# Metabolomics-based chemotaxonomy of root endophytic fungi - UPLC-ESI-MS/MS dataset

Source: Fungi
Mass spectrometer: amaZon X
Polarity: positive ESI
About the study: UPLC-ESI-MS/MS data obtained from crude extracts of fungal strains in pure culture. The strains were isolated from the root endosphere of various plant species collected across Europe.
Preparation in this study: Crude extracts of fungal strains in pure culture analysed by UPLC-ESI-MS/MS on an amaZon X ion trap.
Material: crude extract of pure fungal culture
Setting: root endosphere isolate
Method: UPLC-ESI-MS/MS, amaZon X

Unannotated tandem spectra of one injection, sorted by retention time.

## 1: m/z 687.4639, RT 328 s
M/Z;INTENSITY
325.8986;160
430.0087;212
440.2592;999
441.1203;131
452.0529;114
534.9906;125
579.0844;196
587.7410;145
596.6167;127
601.1295;166
606.0574;112
606.5852;114
619.1658;404
624.9261;299
639.7172;130
640.8185;156
641.0978;117
644.2655;115
650.2088;137
657.0240;133
661.9286;183
667.8580;207
668.4028;203
669.2653;199
670.0783;149
671.0112;126
677.2407;220
677.7619;247

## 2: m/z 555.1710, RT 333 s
M/Z;INTENSITY
243.1626;653
269.7410;618
289.0256;819
330.0443;408
357.7383;500
372.9334;426
383.0898;599
391.1471;720
446.1020;433
457.0875;394
459.2372;722
460.2093;609
479.0927;514
479.9781;687
481.2784;482
499.2494;483
506.2288;397
509.5133;415
512.1161;427
519.0199;591
536.1279;999
537.1343;802
537.8490;480
538.1271;541
539.8359;682
543.6164;523
547.2148;802
551.2734;463

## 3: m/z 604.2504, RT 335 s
M/Z;INTENSITY
261.9907;334
405.1134;368
470.4938;297
505.9624;260
512.0471;284
531.7780;256
532.2345;403
540.9949;999
541.9298;695
543.1073;267
552.0568;271
558.0617;522
559.7854;391
560.8345;255
562.4714;330
568.9962;528
570.4283;411
578.4910;348
581.7214;307
584.6555;314
585.1251;999
585.5989;239
586.1746;863
586.6049;318
587.1343;500
587.6819;297
591.6154;280
596.1146;372

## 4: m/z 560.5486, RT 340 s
M/Z;INTENSITY
198.0107;37
293.0336;32
319.0191;37
366.2972;54
367.3154;57
372.1931;43
380.3598;171
381.3086;40
398.3312;999
399.3398;383
400.2387;30
406.2243;34
478.0231;35
487.2674;36
496.8431;41
513.9250;56
516.2355;46
517.0571;34
526.3068;37
526.8438;29
528.2593;29
541.0189;41
541.2930;36
542.2750;33
542.7993;61
543.1058;54
544.2110;52
552.2537;75

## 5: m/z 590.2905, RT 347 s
M/Z;INTENSITY
448.1156;35
452.0934;22
466.1056;41
470.1089;17
480.0718;29
484.0407;18
488.1070;60
498.0380;22
500.0889;16
508.1255;25
510.0740;411
511.0615;164
512.0232;35
526.0012;17
528.0684;498
529.0417;144
530.0616;32
546.0754;19
547.0844;50
552.0583;19
554.0368;390
555.0032;119
556.0481;45
570.0411;37
571.0782;31
572.0367;999
572.9960;378
574.0051;80

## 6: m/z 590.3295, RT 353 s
M/Z;INTENSITY
319.3759;18
448.1092;19
452.1871;28
466.0974;41
467.0442;30
468.1361;18
480.9538;16
484.0797;19
488.0169;18
489.0072;28
490.1780;18
510.0548;457
511.0690;105
512.1007;25
525.8444;17
528.0507;432
529.0751;227
530.0806;42
543.9557;26
547.0991;38
548.0258;17
554.0065;437
554.9989;176
555.9480;51
571.9937;999
572.5170;18
573.0285;404
574.0143;48

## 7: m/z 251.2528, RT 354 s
M/Z;INTENSITY
191.0510;14
193.0352;18
205.1097;17
207.0929;264
208.0529;23
221.0573;848
222.0233;131
233.0641;999
234.0594;214

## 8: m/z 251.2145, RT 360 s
M/Z;INTENSITY
191.0861;18
193.0467;16
207.0976;216
208.0817;28
208.9462;11
221.0856;842
222.0664;84
233.0495;999
234.0915;139

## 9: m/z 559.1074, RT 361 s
M/Z;INTENSITY
247.0356;23
291.0507;999
292.0617;110
437.1317;64
444.2961;19
455.2091;80
456.9696;20
469.1159;16
481.0490;38
485.8623;14
486.0706;16
494.1205;12
495.9476;16
497.0085;14
498.0423;24
499.0979;64
501.1498;13
513.2473;12
515.9771;12
517.1364;28
523.3405;18
525.0648;47
540.0522;95
541.0474;56
541.9666;14
542.2072;17
543.0554;217
549.4861;34

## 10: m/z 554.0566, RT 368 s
M/Z;INTENSITY
233.0538;117
433.0309;62
458.9889;91
460.0083;97
461.0798;62
462.0666;72
474.0155;124
475.0217;91
478.1529;97
490.0727;146
493.0647;156
494.0325;129
502.9840;233
503.9443;64
507.0291;98
508.0669;143
518.0337;182
520.0316;109
520.9766;999
522.0028;258
523.0225;86
535.0710;152
535.9830;370
537.0312;568
538.0383;244
538.9949;260
539.9956;115
552.0029;131

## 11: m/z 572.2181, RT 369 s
M/Z;INTENSITY
401.0524;18
405.1234;11
449.0498;20
465.0621;13
470.0226;36
471.0525;19
472.1041;10
479.8937;10
486.0853;12
490.1134;14
491.0674;10
492.0635;239
493.0870;90
508.0853;12
510.0478;206
511.0233;75
512.0117;18
525.1272;16
535.9482;21
541.2579;14
554.0096;999
555.0180;334
556.0069;125
562.7094;11

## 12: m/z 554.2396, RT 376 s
M/Z;INTENSITY
278.0673;55
306.0347;182
307.0715;32
417.1300;212
428.1075;62
440.2114;64
441.1196;28
442.1429;999
443.1342;243
444.1444;66
455.0624;26
491.0576;35
492.1541;27
493.0049;36
494.2296;31
507.1431;26
508.1025;42
510.0955;71
511.2349;32
512.2847;27
520.0027;35
521.0626;32
531.4698;26
534.1498;26
535.1547;109
536.1794;301
537.1502;738
538.1340;184

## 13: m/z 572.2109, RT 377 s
M/Z;INTENSITY
273.1496;76
306.0199;99
307.0558;32
442.1065;101
460.1041;244
461.0928;54
464.1261;35
470.1131;57
471.1189;52
509.0620;50
510.0817;141
511.1122;230
512.1038;284
513.0848;72
514.1129;119
515.0825;39
525.0616;45
526.0903;70
527.1390;35
536.0648;70
537.1306;43
538.0789;33
541.0932;70
552.1046;36
553.1990;80
554.0505;999
555.0945;623
556.0649;334

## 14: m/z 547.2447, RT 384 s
M/Z;INTENSITY
271.0453;128
309.0830;186
331.9792;138
340.2107;153
412.4380;130
418.1351;122
443.1190;144
453.1779;124
455.1700;201
458.0761;155
460.0536;173
476.0688;165
489.1610;240
489.9908;143
501.9921;126
502.8410;139
505.0411;128
509.9909;165
514.9119;174
518.2994;165
520.1855;182
520.9141;168
523.3400;123
528.2119;616
529.1848;999
529.9937;243
530.2653;461
531.0809;206

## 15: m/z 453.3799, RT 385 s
M/Z;INTENSITY
190.9604;86
213.0259;85
279.1848;106
280.1342;90
281.1378;122
293.2332;90
299.2290;111
325.0667;125
331.0220;94
336.0915;88
341.0554;102
352.2053;110
365.0796;126
367.0780;108
390.8818;88
394.1332;128
407.2814;133
408.2354;97
410.9783;161
417.2682;298
418.1978;122
419.2694;150
422.7778;93
434.1223;270
435.2073;999
436.0851;262
436.3139;150
437.1957;449

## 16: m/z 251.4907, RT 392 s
M/Z;INTENSITY
133.0386;24
137.1781;18
158.0666;12
163.0527;11
165.0844;11
173.0840;16
177.1054;100
178.0404;22
179.1098;12
191.0676;28
204.2411;13
205.0738;249
206.0989;69
207.0360;50
214.9888;29
217.1962;22
221.1021;118
223.0725;349
224.1576;52
228.8658;15
233.0363;999
234.1099;117
235.0637;32
238.8656;28

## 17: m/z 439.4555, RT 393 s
M/Z;INTENSITY
228.1232;90
259.1075;159
283.1206;157
315.1298;95
327.9341;72
335.2303;62
339.9207;90
341.1706;89
347.2484;94
351.1721;79
352.0042;68
369.1087;65
375.2108;102
380.8612;95
385.1846;84
393.1124;66
393.3111;97
395.0920;82
403.2519;123
404.2619;89
405.1725;75
406.1784;72
410.1938;66
420.1685;305
421.1600;999
422.2389;495
423.2212;262
429.1522;73

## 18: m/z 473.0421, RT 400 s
M/Z;INTENSITY
201.2197;54
215.1448;69
273.1119;63
297.1005;48
299.1564;50
313.1309;76
329.1771;125
331.1585;53
337.1791;56
347.2338;51
349.1290;51
355.2196;49
359.2108;55
373.2888;70
377.2172;56
383.2530;76
401.2284;116
403.1689;125
413.2115;173
419.2070;241
420.2043;65
425.2247;57
437.2663;313
438.2495;114
453.1866;212
454.2206;142
455.2483;999
456.2182;250

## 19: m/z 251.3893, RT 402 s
M/Z;INTENSITY
111.1467;57
121.1153;70
133.0845;24
139.0840;61
150.0497;38
153.0524;36
163.0530;30
173.1781;62
181.0847;65
191.1158;49
193.1484;139
196.9593;34
205.0527;37
206.1784;34
207.0971;219
208.0842;33
209.0370;58
215.0307;76
221.0111;399
222.0111;85
223.0653;84
228.1766;50
232.0845;103
233.0275;999
234.0992;469
235.0953;84
236.0946;88
241.0508;21

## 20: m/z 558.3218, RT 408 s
M/Z;INTENSITY
454.1020;80
470.0562;999
471.1093;278
496.0786;737
497.0535;214
514.0883;325
514.5243;86
515.0662;763
515.5585;115
516.0299;364
516.4371;162
516.8099;116
517.2997;211
518.8817;118
519.4044;83
519.9281;110
520.4120;107
521.8482;95
522.4609;113
523.0452;72
534.7333;87
535.6122;110
536.3909;77
538.4121;89
539.0159;72
540.0773;157
541.0795;129
552.9471;72

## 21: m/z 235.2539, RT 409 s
M/Z;INTENSITY
121.1052;30
123.0841;26
129.1154;41
136.1328;36
137.0759;34
150.9902;36
159.1464;37
161.1154;31
163.1508;168
164.1157;65
165.0652;387
172.9973;94
175.1928;72
176.0891;50
177.1386;46
189.1043;323
190.0830;45
191.0414;631
192.0984;176
193.0476;407
193.9279;27
203.0575;34
207.0718;609
208.1171;40
214.9907;54
217.1074;352
218.1205;53
220.0613;999

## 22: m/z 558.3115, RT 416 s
M/Z;INTENSITY
261.2261;144
305.0398;447
470.1245;999
471.1173;213
472.1191;229
495.0577;210
496.0426;852
497.1334;319
498.2231;183
514.0417;311
515.0739;486
516.1927;213
516.8641;407
517.5550;140
518.7776;166
519.5239;160
520.7732;243
521.2050;152
522.3290;277
526.0872;157
527.0917;301
533.8160;225
534.4319;220
538.9264;410
539.2648;408
540.0162;270
540.5029;233
541.1254;348

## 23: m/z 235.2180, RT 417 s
M/Z;INTENSITY
107.0384;126
135.0451;102
149.0843;228
157.1142;246
158.0647;243
160.9897;152
166.0217;129
172.0842;144
173.0536;96
175.0314;95
176.1297;291
179.0089;99
179.1820;85
185.0675;127
187.0844;224
189.0595;415
189.2190;109
191.1676;999
191.9351;261
193.0028;885
199.0529;170
201.1780;172
203.9903;88
206.0392;346
207.1325;588
216.9155;90
217.1543;302
219.9963;328

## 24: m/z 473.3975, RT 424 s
M/Z;INTENSITY
215.2548;87
229.1620;107
263.1413;89
273.1086;275
291.1821;77
307.1642;82
309.1326;143
310.1138;100
311.1799;77
331.1504;77
340.1789;78
361.0153;79
367.1309;114
386.2272;111
391.1989;122
411.2419;103
418.1659;78
419.2394;175
428.8976;93
437.0481;157
437.2650;213
438.2072;167
439.3295;80
454.2221;113
455.2351;999
455.9154;136
456.2414;343
457.2068;156

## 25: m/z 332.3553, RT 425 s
M/Z;INTENSITY
158.1081;30
169.0901;12
172.1355;85
182.1847;11
186.1714;39
202.1793;17
233.1569;10
234.0103;10
243.2014;34
261.2102;80
262.2365;11
278.2496;137
279.2653;116
280.1795;20
295.2326;20
296.2358;999
297.2136;84
313.1828;30
314.2397;200
315.2570;17

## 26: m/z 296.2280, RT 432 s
M/Z;INTENSITY
135.1764;52
149.1446;46
151.1061;47
156.1034;52
159.0643;22
161.1315;34
163.1648;45
170.0819;42
173.1532;33
177.1329;28
179.1802;30
184.0910;40
185.0979;57
187.1980;25
196.1344;24
215.2146;27
233.2615;128
234.2150;49
243.1979;210
244.1907;37
259.0863;29
261.2330;308
262.1426;39
276.1902;83
277.2427;194
278.2739;141
279.2292;999
280.2266;146

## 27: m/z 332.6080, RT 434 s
M/Z;INTENSITY
158.0914;30
168.1463;24
172.1294;85
186.1467;82
230.0782;23
243.1718;62
254.1782;25
260.2463;27
261.2046;103
262.2235;38
269.0988;28
278.0075;28
278.2794;155
279.2281;224
287.2527;29
289.7720;25
294.7766;23
295.1026;27
295.3347;27
295.8035;36
296.2184;999
297.2265;86
305.3662;48
313.2051;87
314.2180;195
315.1310;37
315.9025;24
325.1781;26

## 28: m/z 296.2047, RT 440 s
M/Z;INTENSITY
121.1050;85
123.1385;48
135.1061;99
147.1586;57
149.1440;78
153.1503;32
156.0793;42
163.1731;42
165.1083;64
175.1949;35
177.0644;41
180.2009;33
196.1955;30
223.1682;41
231.2592;53
233.2291;241
241.2001;62
243.2129;224
244.2363;38
259.1465;72
260.1815;67
261.1912;386
261.9386;43
276.2899;132
277.2182;756
278.1935;338
279.2293;999
280.2452;124

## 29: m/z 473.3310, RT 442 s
M/Z;INTENSITY
145.1294;48
255.1448;47
296.1688;57
297.1824;46
309.0468;184
309.2095;48
311.1784;46
321.1884;47
329.1725;214
337.1707;54
339.1919;55
345.1489;81
347.1702;428
348.1451;59
349.1728;89
401.2114;79
403.1454;54
409.1898;46
410.9828;77
419.2473;110
421.1948;46
426.3730;58
431.1163;66
437.2478;179
454.2145;328
455.2137;999
456.2406;358
457.1510;89

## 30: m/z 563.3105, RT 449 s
M/Z;INTENSITY
430.9770;67
443.0757;547
444.0622;212
445.0760;145
449.0828;81
453.0450;52
459.0477;206
460.1263;87
473.0805;257
474.0245;86
489.0636;276
503.0753;856
504.0844;219
505.0462;90
507.0296;466
513.0188;76
517.2461;54
519.0427;84
527.0798;58
528.9724;75
530.0381;135
531.0232;901
532.0532;243
533.0979;75
545.0212;999
545.9971;234
547.0444;407
561.3070;70

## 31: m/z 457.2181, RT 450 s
M/Z;INTENSITY
215.1230;64
257.0960;64
273.0597;66
281.1552;47
297.1743;46
315.1648;86
321.0932;55
323.1309;51
329.1503;77
333.1647;64
339.1604;47
369.1534;67
385.1473;46
393.1997;53
403.2256;78
404.2844;45
411.2879;45
412.1271;124
419.3430;44
420.2014;52
421.2633;317
422.2574;104
437.2513;181
438.2426;304
439.2076;999
440.2599;329
441.0302;68
444.0259;56

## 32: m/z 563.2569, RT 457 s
M/Z;INTENSITY
377.1385;261
431.2220;220
443.0719;283
459.0307;240
473.0753;291
474.0555;289
475.1143;180
487.0534;189
489.0928;455
500.1852;251
501.0582;271
502.0742;421
503.0327;358
504.0654;574
505.0614;203
505.2871;163
507.0536;725
518.3289;197
518.9507;182
520.0925;349
520.9558;245
531.0419;557
543.9692;320
544.2379;235
545.0621;999
546.0773;381
547.1099;547
561.3652;169

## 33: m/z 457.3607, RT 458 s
M/Z;INTENSITY
249.2182;106
271.0513;105
275.1773;76
291.0696;294
293.0277;192
297.1756;123
301.1080;92
338.2281;78
365.1156;134
369.0711;74
385.1971;94
387.1914;101
394.2422;89
396.3426;85
399.1539;99
403.2298;170
410.2493;81
412.2382;90
420.2648;197
421.2185;246
421.4463;102
422.2912;114
435.0027;74
438.1067;413
438.3271;144
439.2497;999
440.2094;596
441.1813;153

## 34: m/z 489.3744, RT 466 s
M/Z;INTENSITY
221.1896;211
253.2069;147
320.2052;136
335.2649;150
375.1219;146
390.8639;131
397.0259;158
401.9986;164
403.1152;423
417.2420;243
417.8734;122
425.1483;203
426.2386;132
431.2032;185
446.2011;125
451.3154;135
453.2446;521
455.1427;122
457.0327;141
470.2910;881
471.1912;999
471.8849;120
472.2368;466
472.7681;124
473.0596;360
473.3964;205
474.1951;133
478.7659;239

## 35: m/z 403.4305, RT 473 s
M/Z;INTENSITY
247.0767;59
248.0691;12
249.0822;12
273.0416;494
274.0300;76
275.0970;15
291.0541;671
292.0716;113
308.1799;12
359.1545;999
360.1508;234
361.2267;37
366.0481;12
369.1828;11
375.7866;12
379.8335;10
384.1429;26
385.1881;43
386.1999;60
394.9595;12

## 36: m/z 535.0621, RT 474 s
M/Z;INTENSITY
305.0852;61
361.2317;51
416.0196;43
421.1367;56
421.9922;86
434.0844;71
434.9768;105
436.0349;50
443.0838;159
444.0123;43
446.6806;46
457.0836;64
458.1132;99
459.1201;102
472.1085;50
473.1941;57
474.9471;96
476.9955;45
487.8060;50
491.0368;92
496.2672;55
498.1939;56
502.9766;43
515.1562;161
516.0026;177
517.0465;999
518.0851;312
518.3027;72

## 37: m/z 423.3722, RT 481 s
M/Z;INTENSITY
133.0845;119
194.1063;131
197.9907;111
223.0360;205
227.1551;93
251.0535;140
267.0427;114
277.1674;200
281.1892;169
293.1781;97
295.1742;830
296.0950;159
307.0944;96
318.2215;188
336.0843;146
337.2406;174
351.0912;999
353.2705;105
369.0891;433
378.0614;163
401.7139;142
404.3731;253
405.2580;240
406.0266;100
407.2873;336
410.1779;118
415.2407;155
420.7922;97

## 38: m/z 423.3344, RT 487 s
M/Z;INTENSITY
243.1086;134
244.1517;94
259.0508;91
269.1506;117
279.0505;92
295.1208;105
309.0485;129
320.0995;107
323.1518;92
324.3084;108
338.2224;929
339.3372;150
345.1206;91
350.1165;105
351.1859;130
353.1616;176
361.3220;161
369.0464;106
373.0835;99
377.1630;150
379.2926;86
395.2098;99
403.1081;84
404.2682;118
405.2237;999
406.1374;152
406.3578;95
414.0401;147

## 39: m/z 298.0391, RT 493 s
M/Z;INTENSITY
121.1427;21
127.1430;29
133.1135;19
135.1368;39
137.1814;23
147.1664;25
149.1586;20
153.1161;19
161.0906;16
163.1550;16
165.1513;23
167.1343;21
170.1601;61
177.1543;18
179.0973;21
189.1680;25
195.2084;20
243.2383;96
244.1971;24
245.2088;37
261.2029;163
262.1981;25
263.2118;88
264.2244;16
278.2651;69
279.2130;999
280.2106;207
281.2038;40

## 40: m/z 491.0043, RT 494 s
M/Z;INTENSITY
428.0215;15
430.0627;15
444.0296;28
445.0636;219
446.0733;65
447.1075;22
457.0696;28
458.0406;22
459.0107;84
460.0624;30
461.0079;38
462.0525;14
471.3498;10
472.1370;17
473.0579;39
473.2693;18
474.0692;51
475.0614;593
476.0392;999
477.0563;233
478.1281;35

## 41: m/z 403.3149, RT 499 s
M/Z;INTENSITY
245.0845;13
247.0879;44
273.0469;68
274.0866;10
288.9917;11
291.0797;158
292.0312;30
341.0734;26
359.1383;999
360.1299;189
361.2198;29
365.9879;17
385.1152;78
386.1339;19

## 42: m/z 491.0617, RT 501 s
M/Z;INTENSITY
196.0236;55
207.1035;126
318.2816;277
319.2987;50
361.8939;40
377.2821;34
409.2309;36
410.2079;35
431.1353;48
432.1160;81
444.9937;251
446.0291;81
453.2042;34
454.0712;70
457.2791;75
458.2118;49
459.1389;83
460.0990;49
461.0193;100
471.2008;69
471.3926;47
472.1597;181
473.0298;158
473.2706;111
475.0966;610
476.0461;999
477.0352;240
478.0124;44

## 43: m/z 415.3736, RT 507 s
M/Z;INTENSITY
117.0551;22
119.1189;999
120.1311;152
127.0622;57
128.0199;20
133.1216;165
151.1812;39
199.0844;25
200.2094;22
217.0816;22
229.7722;24
247.0378;76
258.7947;49
259.1113;66
271.9906;18
277.0922;125
278.9171;23
279.1600;37
295.0664;418
296.0062;34
353.2722;17
356.1752;18
397.1731;181
398.0742;66
398.2332;16
398.9906;16
399.6794;16
410.4907;17

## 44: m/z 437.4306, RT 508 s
M/Z;INTENSITY
169.0532;77
170.9903;111
221.2718;54
229.0529;34
259.0495;95
265.0531;85
274.1466;35
277.2093;34
293.2401;37
297.9595;45
303.1006;999
304.1395;41
327.0530;43
349.2094;34
372.1466;75
377.2096;95
379.1468;40
391.3345;67
391.9918;54
397.2094;62
402.4919;65
407.0533;46
417.9250;71
418.2479;36
419.2105;99
420.2921;68
421.3034;112
434.2409;58

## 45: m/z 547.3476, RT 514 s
M/Z;INTENSITY
441.0013;14
445.9859;13
455.0150;20
457.0480;21
459.0541;23
473.0655;16
474.0893;13
482.9923;13
485.0602;15
486.0519;13
487.0905;668
488.0768;258
489.0679;52
490.0853;25
497.0448;101
497.9957;28
514.1139;30
515.0781;85
516.1046;18
517.1077;12
529.0680;999
530.0583;390
531.0420;80

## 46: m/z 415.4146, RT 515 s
M/Z;INTENSITY
119.0930;999
120.0488;64
123.0217;33
127.0635;168
133.1459;115
145.0826;64
217.1416;33
247.0816;122
258.9701;35
262.0796;42
277.1044;306
278.0813;59
279.0772;122
286.1603;38
291.0419;61
295.0630;423
304.9592;35
316.9575;49
356.1733;115
356.8512;41
369.3587;39
370.1671;56
372.7719;36
380.2368;111
396.2215;94
397.1991;305
398.2131;291
398.9203;36

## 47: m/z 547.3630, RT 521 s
M/Z;INTENSITY
199.0880;15
417.2221;14
429.0370;23
441.1645;16
442.0413;18
446.1880;34
455.1573;15
457.0859;27
459.0989;46
471.1903;13
473.0844;30
474.1048;34
481.8050;13
485.1096;34
486.0636;13
487.1005;788
488.0912;238
489.0791;152
497.0623;65
498.1252;42
505.1181;15
514.1324;48
515.0944;71
515.9973;36
528.3715;13
529.0599;999
530.0498;371
531.0470;49

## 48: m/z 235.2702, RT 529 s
M/Z;INTENSITY
121.0241;37
130.8659;38
135.0522;40
149.0535;65
157.0771;41
158.2079;77
158.9332;60
160.1020;55
163.1921;211
165.0728;83
173.0140;325
174.1104;105
175.0361;63
175.9981;93
177.0478;194
189.1301;514
190.0704;215
190.9981;519
192.0282;114
193.0307;226
193.9903;72
207.0208;37
217.1035;999
218.0688;111
218.7718;35
219.9560;75

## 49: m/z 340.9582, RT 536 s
M/Z;INTENSITY
109.1428;37
119.1075;19
125.1262;22
137.1408;57
155.1499;205
184.1893;94
186.2142;999
187.1760;43
200.1723;346
201.1336;30
267.0843;20
271.1282;23
275.1470;32
278.1467;15
280.3358;16
281.1458;15
294.8554;36
298.8344;20
304.1404;49
305.3216;25
310.7717;17
321.0641;63
322.1989;82
322.8963;44
323.2900;25
324.1089;20
325.2535;31
333.8343;15

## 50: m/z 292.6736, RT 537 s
M/Z;INTENSITY
107.1422;69
109.0824;80
133.1065;57
147.1809;65
149.1494;140
157.0987;96
159.1449;57
161.1863;76
163.1871;63
173.1529;57
175.1154;138
189.1876;105
207.1641;83
209.1362;63
217.2090;222
218.2592;87
221.1177;91
231.1668;222
235.2226;80
239.1993;110
241.1647;539
245.0595;74
259.1706;999
260.1688;152
273.1870;173
274.2295;90
275.2457;841
276.1776;115

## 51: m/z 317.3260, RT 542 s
M/Z;INTENSITY
106.0354;68
118.0832;30
142.8657;34
147.1781;65
159.1766;20
175.1471;49
187.1781;39
216.9254;19
218.9651;65
219.0707;19
224.0831;19
234.8239;91
236.1185;24
236.8971;103
239.1780;65
247.2717;34
253.9888;33
255.1888;135
262.2401;44
265.2408;48
271.1782;166
280.1532;122
280.3311;61
289.0329;93
298.2019;999
299.2152;124
300.1497;215
306.7096;101
